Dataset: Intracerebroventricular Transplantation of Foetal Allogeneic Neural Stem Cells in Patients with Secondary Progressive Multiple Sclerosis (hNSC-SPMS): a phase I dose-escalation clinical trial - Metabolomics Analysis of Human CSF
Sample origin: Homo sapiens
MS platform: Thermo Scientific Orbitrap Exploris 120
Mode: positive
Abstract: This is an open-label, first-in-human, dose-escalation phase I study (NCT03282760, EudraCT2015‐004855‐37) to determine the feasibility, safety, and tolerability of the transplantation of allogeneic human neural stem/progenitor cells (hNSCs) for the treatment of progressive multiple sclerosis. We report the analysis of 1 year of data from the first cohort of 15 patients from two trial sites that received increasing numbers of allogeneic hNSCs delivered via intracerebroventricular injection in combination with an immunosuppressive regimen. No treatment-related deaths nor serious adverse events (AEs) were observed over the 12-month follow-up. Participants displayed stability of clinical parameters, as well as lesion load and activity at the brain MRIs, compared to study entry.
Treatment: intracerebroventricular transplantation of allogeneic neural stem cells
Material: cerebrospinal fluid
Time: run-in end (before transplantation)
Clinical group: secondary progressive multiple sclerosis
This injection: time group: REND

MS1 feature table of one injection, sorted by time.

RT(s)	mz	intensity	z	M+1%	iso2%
40	707.1692	2.4e5	-	-	-
40	554.6457	8.3e5	-	-	-
40	98.9190	7.0e5	-	-	-
40	340.7822	6.9e5	-	-	-
40	398.7408	6.8e5	-	-	-
40	562.6339	6.0e5	-	-	-
40	456.6995	5.8e5	-	-	-
40	458.6966	5.5e5	-	-	-
40	396.7437	5.2e5	-	-	-
40	328.8023	5.1e5	-	-	-
40	142.9005	5.0e5	-	-	-
40	374.9450	1.9e5	-	-	-
40	150.0138	1.1e5	-	-	-
40	436.6877	8.2e5	-	-	-
40	390.7090	7.8e5	-	-	-
40	448.6676	7.6e5	-	-	-
40	666.5255	7.6e5	-	-	-
40	494.6464	7.6e5	-	-	-
40	552.6052	7.5e5	-	-	-
40	446.6706	7.5e5	-	-	-
40	270.7975	7.4e5	-	-	-
40	664.5286	7.3e5	-	-	-
40	424.8718	7.2e5	-	-	-
40	610.5638	7.1e5	-	-	-
40	330.7533	7.1e5	-	-	-
40	506.6264	6.9e5	-	-	-
40	422.8748	6.4e5	-	-	-
40	544.6169	6.2e5	-	-	-
40	482.8304	5.8e5	-	-	-
40	504.8715	5.6e5	-	-	-
40	724.4843	5.2e5	-	-	-
40	274.7918	5.1e5	-	-	-
40	504.6292	4.8e5	-	-	-
40	722.4870	4.8e5	-	-	-
40	480.8333	4.7e5	-	-	-
40	662.5314	4.7e5	-	-	-
40	386.7148	4.5e5	-	-	-
40	378.7291	4.5e5	-	-	-
40	328.9985	4.4e5	-	-	-
40	668.5225	4.3e5	-	-	-
40	316.9863	4.3e5	-	-	-
40	562.5880	4.2e5	-	-	-
40	185.0420	4.1e5	-	-	-
40	542.7862	4.1e5	-	-	-
40	508.6233	4.1e5	-	-	-
40	502.8747	4.0e5	-	-	-
40	622.5435	3.8e5	-	-	-
40	566.5823	3.8e5	-	-	-
40	726.4812	3.7e5	-	-	-
40	214.8360	3.7e5	-	-	-
40	328.7562	3.6e5	-	-	-
40	426.8686	3.6e5	-	-	-
40	600.7446	3.6e5	-	-	-
40	212.8389	3.3e5	-	-	-
40	598.7478	3.3e5	-	-	-
40	444.6735	3.2e5	-	-	-
40	602.5757	3.1e5	-	-	-
40	624.5410	3.0e5	-	-	-
40	720.4898	3.0e5	-	-	-
40	796.4194	2.9e5	-	-	-
40	612.5612	2.7e5	-	-	-
40	506.8685	2.6e5	-	-	-
40	368.9102	2.6e5	-	-	-
40	658.7056	2.5e5	-	-	-
40	538.7921	2.4e5	-	-	-
40	259.0276	2.3e5	-	-	-
40	320.7703	2.2e5	-	-	-
40	502.6323	2.0e5	-	-	-
40	660.7011	2.0e5	-	-	-
40	554.6021	1.9e5	-	-	-
40	718.6594	1.8e5	-	-	-
40	486.8248	1.7e5	-	-	-
40	427.2206	1.7e5	-	-	-
40	622.7860	1.2e5	-	-	-
40	143.0335	1.1e5	-	-	-
41	844.5915	8.4e5	-	-	-
41	152.0318	8.4e5	-	-	-
41	846.5884	8.3e5	-	-	-
41	306.9576	8.2e5	-	-	-
41	786.6330	7.8e5	-	-	-
41	786.4366	7.3e5	-	-	-
41	778.4485	6.6e5	-	-	-
41	788.6303	6.6e5	-	-	-
41	140.0682	6.5e5	-	-	-
41	308.9545	6.5e5	-	-	-
41	728.6743	6.5e5	-	-	-
41	608.7632	6.2e5	-	-	-
41	90.0550	6.2e5	-	-	-
41	164.0294	6.1e5	-	-	-
41	156.0767	5.6e5	-	-	-
41	730.6717	5.4e5	-	-	-
41	848.5858	5.4e5	-	-	-
41	842.5944	5.1e5	-	-	-
41	540.7891	5.1e5	-	-	-
41	726.6775	4.9e5	-	-	-
41	902.5500	4.8e5	-	-	-
41	904.5474	4.7e5	-	-	-
41	564.5850	4.6e5	-	-	-
41	784.6360	4.5e5	-	-	-
41	798.4169	4.5e5	-	-	-
41	250.9959	4.4e5	-	-	-
41	788.4336	4.1e5	-	-	-
41	484.8276	4.1e5	-	-	-
41	185.0322	4.1e5	-	-	-
41	666.7217	3.7e5	-	-	-
41	800.4139	3.6e5	-	-	-
41	510.8167	3.6e5	-	-	-
41	906.5441	3.3e5	-	-	-
41	900.5530	3.2e5	-	-	-
41	790.6274	3.0e5	-	-	-
41	674.7095	2.9e5	-	-	-
41	602.7422	2.4e5	-	-	-
41	616.7514	2.4e5	-	-	-
41	794.4228	2.3e5	-	-	-
41	732.6684	2.3e5	-	-	-
41	850.5832	2.1e5	-	-	-
41	544.7834	1.8e5	-	-	-
41	510.6203	1.6e5	-	-	-
41	170.9697	1.5e5	-	-	-
41	339.9022	1.4e5	-	-	-
41	221.9880	1.3e5	-	-	-
41	554.7985	8.5e5	-	-	-
41	263.0737	7.1e5	-	-	-
41	550.8045	6.5e5	-	-	-
41	152.0221	5.7e5	-	-	-
41	614.7543	5.6e5	-	-	-
41	211.0188	5.1e5	-	-	-
41	436.8840	4.3e5	-	-	-
41	556.7953	4.2e5	-	-	-
41	616.9476	3.6e5	-	-	-
41	614.9505	2.8e5	-	-	-
41	790.8234	1.9e5	-	-	-
41	512.8138	1.9e5	-	-	-
41	618.9444	1.7e5	-	-	-
41	734.8622	9.9e4	-	-	-
41	261.0112	7.9e5	-	-	-
41	144.0655	7.2e5	-	-	-
41	332.0952	5.6e5	-	-	-
41	499.0333	4.9e5	-	-	-
41	501.0303	3.4e5	-	-	-
41	233.0631	2.9e5	-	-	-
41	276.1190	2.8e5	-	-	-
41	129.0659	2.6e5	-	-	-
41	263.0083	2.4e5	-	-	-
41	87.0805	1.6e5	-	-	-
41	412.0357	1.5e5	-	-	-
41	99.0442	1.3e5	-	-	-
41	163.0602	1.3e5	-	-	-
41	255.0968	1.2e5	-	-	-
42	238.9669	6.3e5	-	-	-
42	176.0406	5.4e5	-	-	-
42	354.0771	3.6e5	-	-	-
42	249.1557	2.6e5	-	-	-
42	133.0738	2.6e5	-	-	-
42	335.0948	2.0e5	-	-	-
42	231.1451	1.9e5	-	-	-
42	117.0547	1.9e5	-	-	-
42	170.0326	1.9e5	-	-	-
42	87.0441	1.4e5	-	-	-
42	210.0849	1.0e5	-	-	-
42	186.0760	8.9e4	-	-	-
42	318.1271	7.3e4	-	-	-
42	146.1176	3.8e5	-	-	-
42	245.1356	3.2e5	-	-	-
42	83.0216	2.8e5	-	-	-
42	310.1132	2.6e5	-	-	-
42	129.0542	2.1e5	-	-	-
42	337.0390	2.0e5	-	-	-
42	235.0788	1.9e5	-	-	-
42	190.0710	1.2e5	-	-	-
42	579.1713	1.2e5	-	-	-
42	165.0757	6.9e4	-	-	-
42	277.0894	6.6e4	-	-	-
42	244.0791	6.9e5	-	-	-
42	188.1280	5.7e5	-	-	-
42	336.9205	5.2e5	-	-	-
42	176.1280	5.1e5	-	-	-
42	141.0182	5.0e5	-	-	-
42	257.0743	4.9e5	-	-	-
42	256.0927	3.5e5	-	-	-
42	246.0906	2.8e5	-	-	-
42	212.1029	2.0e5	-	-	-
42	394.8792	1.8e5	-	-	-
42	129.0183	1.7e5	-	-	-
42	396.8760	1.6e5	-	-	-
42	220.0692	1.3e5	-	-	-
42	454.8353	1.1e5	-	-	-
42	159.0634	1.0e5	-	-	-
42	452.8377	7.8e4	-	-	-
42	242.9854	6.9e5	-	-	-
42	267.0587	6.8e5	-	-	-
42	171.1127	6.8e5	-	-	-
42	158.1175	6.6e5	-	-	-
42	232.1543	6.5e5	-	-	-
42	384.1151	6.2e5	-	-	-
42	278.9617	6.2e5	-	-	-
42	159.0277	6.0e5	-	-	-
42	72.0807	6.0e5	-	-	-
42	282.1196	5.4e5	-	-	-
42	173.0420	5.1e5	-	-	-
42	245.0767	4.9e5	-	-	-
42	252.9720	4.8e5	-	-	-
42	270.9580	4.6e5	-	-	-
42	274.0921	4.4e5	-	-	-
42	459.0253	4.0e5	-	-	-
42	148.0604	3.4e5	-	-	-
42	153.0658	3.4e5	-	-	-
42	96.0445	3.3e5	-	-	-
42	417.0615	3.3e5	-	-	-
42	351.1583	3.2e5	-	-	-
42	233.1131	3.1e5	-	-	-
42	193.0971	3.1e5	-	-	-
42	189.0732	2.8e5	-	-	-
42	137.0458	2.7e5	-	-	-
42	102.1279	2.7e5	-	-	-
42	224.1281	2.6e5	-	-	-
42	212.9995	2.5e5	-	-	-
42	172.1331	2.5e5	-	-	-
42	338.9178	2.4e5	-	-	-
42	152.0473	2.3e5	-	-	-
42	115.0503	2.2e5	-	-	-
42	183.0851	1.8e5	-	-	-
42	251.0138	1.7e5	-	-	-
42	175.0477	1.5e5	-	-	-
42	280.9584	1.3e5	-	-	-
42	106.0500	1.2e5	-	-	-
42	226.0685	1.2e5	-	-	-
42	349.0612	1.2e5	-	-	-
42	168.1019	1.2e5	-	-	-
42	292.1026	1.1e5	-	-	-
42	144.9822	1.1e5	-	-	-
42	79.0212	1.1e5	-	-	-
42	159.1128	1.1e5	-	-	-
42	176.0657	1.0e5	-	-	-
42	124.0758	9.7e4	-	-	-
42	212.0429	9.6e4	-	-	-
42	174.1124	9.4e4	-	-	-
42	152.0705	9.3e4	-	-	-
42	143.0815	9.0e4	-	-	-
42	168.0641	8.9e4	-	-	-
42	165.0134	8.9e4	-	-	-
42	273.0482	8.8e4	-	-	-
42	111.0554	7.2e4	-	-	-
42	199.1805	5.4e4	-	-	-
42	110.0602	5.1e4	-	-	-
43	148.0427	3.7e5	-	-	-
43	519.1391	2.8e5	-	-	-
43	151.0965	2.3e5	-	-	-
43	260.1063	2.1e5	-	-	-
43	94.0653	2.0e5	-	-	-
43	170.0245	1.0e5	-	-	-
43	146.0812	1.0e5	-	-	-
43	594.1583	1.0e5	-	-	-
43	180.0688	7.7e4	-	-	-
43	135.0029	7.1e5	-	-	-
43	250.0379	5.2e5	-	-	-
43	132.9872	4.4e5	-	-	-
43	272.0198	1.5e5	-	-	-
43	231.0838	1.0e5	-	-	-
43	233.9821	1.0e5	-	-	-
43	170.0924	9.1e4	-	-	-
43	373.0248	8.1e4	-	-	-
43	265.0231	6.4e4	-	-	-
43	140.0682	4.4e5	-	-	-
43	426.2179	2.1e5	-	-	-
43	151.0352	1.2e5	-	-	-
43	263.0162	9.6e4	-	-	-
43	210.0500	9.5e4	-	-	-
43	207.0141	5.8e4	-	-	-
43	190.9458	5.6e4	-	-	-
43	310.8758	5.3e4	-	-	-
43	616.9478	4.8e4	-	-	-
43	492.8458	1.5e5	-	-	-
43	478.1462	1.0e5	-	-	-
43	370.7409	6.9e4	-	-	-
43	479.1426	6.1e4	-	-	-
43	486.1129	5.0e4	-	-	-
43	308.8788	4.8e4	-	-	-
44	314.7794	1.6e5	-	-	-
44	593.1580	1.6e5	-	-	-
44	265.9980	1.3e5	-	-	-
44	374.7350	1.1e5	-	-	-
44	220.1178	5.5e4	-	-	-
44	376.7321	5.1e4	-	-	-
44	260.8148	4.7e4	-	-	-
44	446.1196	1.8e5	-	-	-
44	170.1175	9.5e4	-	-	-
44	230.0213	7.2e4	-	-	-
44	441.1885	6.1e4	-	-	-
44	405.1067	5.9e4	-	-	-
44	582.2075	5.5e4	-	-	-
44	575.1054	5.5e4	-	-	-
44	267.9951	5.1e4	-	-	-
44	490.6523	4.7e4	-	-	-
44	247.1151	1.2e5	-	-	-
44	430.6967	8.1e4	-	-	-
44	240.1805	7.7e4	-	-	-
44	285.2424	9.8e4	-	-	-
45	477.1464	2.9e5	-	-	-
45	239.1489	3.1e5	1	10	-
45	185.1284	1.1e5	-	-	-
46	147.0029	8.5e4	-	-	-
46	312.7823	9.9e4	-	-	-
47	203.9747	5.0e4	-	-	-
47	236.9982	7.0e5	1	5	-
47	258.9801	2.9e5	1	6	-
47	316.9388	1.1e5	-	-	-
48	131.9299	6.6e4	-	-	-
48	172.9563	3.6e5	1	5	36
48	149.9404	5.5e4	-	-	-
48	175.9546	6.2e4	-	-	-
49	73.5318	1.4e5	-	-	-
49	134.0393	4.8e4	-	-	-
50	94.0452	2.3e5	-	-	-
50	127.9794	5.3e4	-	-	-
50	182.0291	4.6e4	-	-	-
50	177.0083	5.1e4	-	-	-
50	82.5372	6.9e5	-	-	-
50	99.0139	1.1e5	-	-	-
50	83.0375	7.0e4	-	-	-
50	158.9977	5.7e4	-	-	-
50	105.5201	5.3e4	-	-	-
51	186.0086	6.7e4	-	-	-
51	90.0085	6.2e4	-	-	-
51	141.0183	4.8e4	-	-	-
52	270.9774	4.9e4	-	-	-
52	126.9717	1.5e5	-	-	-
52	142.9665	9.8e4	-	-	-
52	149.9560	8.0e4	-	-	-
52	170.9816	1.1e5	-	-	-
52	162.9927	6.4e4	-	-	-
53	190.9875	2.2e5	-	-	-
53	186.9809	1.1e5	-	-	-
53	303.8837	7.7e4	-	-	-
53	186.9926	9.0e4	-	-	-
53	204.1230	4.3e5	1	9	-
53	184.9855	2.2e5	-	-	-
53	159.9691	1.6e5	-	-	-
53	185.9834	1.2e5	-	-	-
53	173.0420	5.0e5	1	5	-
53	128.9509	1.6e5	-	-	-
53	169.9773	1.1e5	-	-	-
53	353.2663	8.4e4	1	21	-
53	211.0689	8.2e4	-	-	-
53	115.0504	7.4e4	-	-	-
53	217.0032	6.2e4	-	-	-
53	144.9569	5.6e4	-	-	-
53	161.9696	5.0e4	-	-	-
53	140.9958	4.9e4	-	-	-
53	162.9674	4.9e4	-	-	-
53	143.9590	4.7e4	-	-	-
54	141.9586	3.7e5	-	-	-
54	206.0481	9.9e4	-	-	-
54	99.0138	9.8e4	-	-	-
54	230.9825	2.7e5	-	-	-
54	133.0319	1.8e5	-	-	-
54	166.0724	1.3e5	-	-	-
54	123.0554	1.2e5	-	-	-
54	202.9875	4.7e4	-	-	-
54	166.0533	7.3e5	-	-	-
54	233.9821	6.1e5	1	6	-
54	262.1285	5.7e5	-	-	-
54	230.9901	5.5e5	-	-	-
54	137.0459	5.4e5	-	-	-
54	147.0288	5.2e5	-	-	-
54	175.0238	5.0e5	1	7	-
54	440.9810	4.4e5	-	-	-
54	193.0342	3.7e5	-	-	-
54	212.0078	3.7e5	-	-	-
54	247.1288	3.7e5	-	-	-
54	148.0427	3.4e5	-	-	-
54	229.1547	3.3e5	-	-	-
54	157.0132	2.6e5	-	-	-
54	159.0277	2.5e5	-	-	-
54	409.0195	2.4e5	-	-	-
54	145.5129	2.2e5	-	-	-
54	152.0473	2.1e5	-	-	-
54	205.0287	1.9e5	-	-	-
54	291.9760	1.9e5	-	-	-
54	393.9830	1.7e5	-	-	-
54	307.0240	1.4e5	-	-	-
54	435.9775	1.3e5	-	-	-
54	251.9927	1.1e5	-	-	-
54	125.0711	9.3e4	-	-	-
54	157.0208	9.2e4	-	-	-
54	328.9834	9.1e4	-	-	-
54	240.9872	8.3e4	-	-	-
54	261.0092	8.1e4	-	-	-
54	476.3218	6.3e4	-	-	-
54	451.0074	6.1e4	-	-	-
54	90.0083	5.7e4	-	-	-
54	305.9674	5.7e4	-	-	-
54	262.9978	5.7e4	-	-	-
54	98.0345	4.7e4	-	-	-
54	369.1293	7.7e5	-	-	-
54	153.0407	7.6e5	1	14	-
54	223.0636	7.1e5	-	-	-
54	74.0600	4.1e5	-	-	-
54	373.0981	3.1e5	-	-	-
54	429.0253	3.0e5	-	-	-
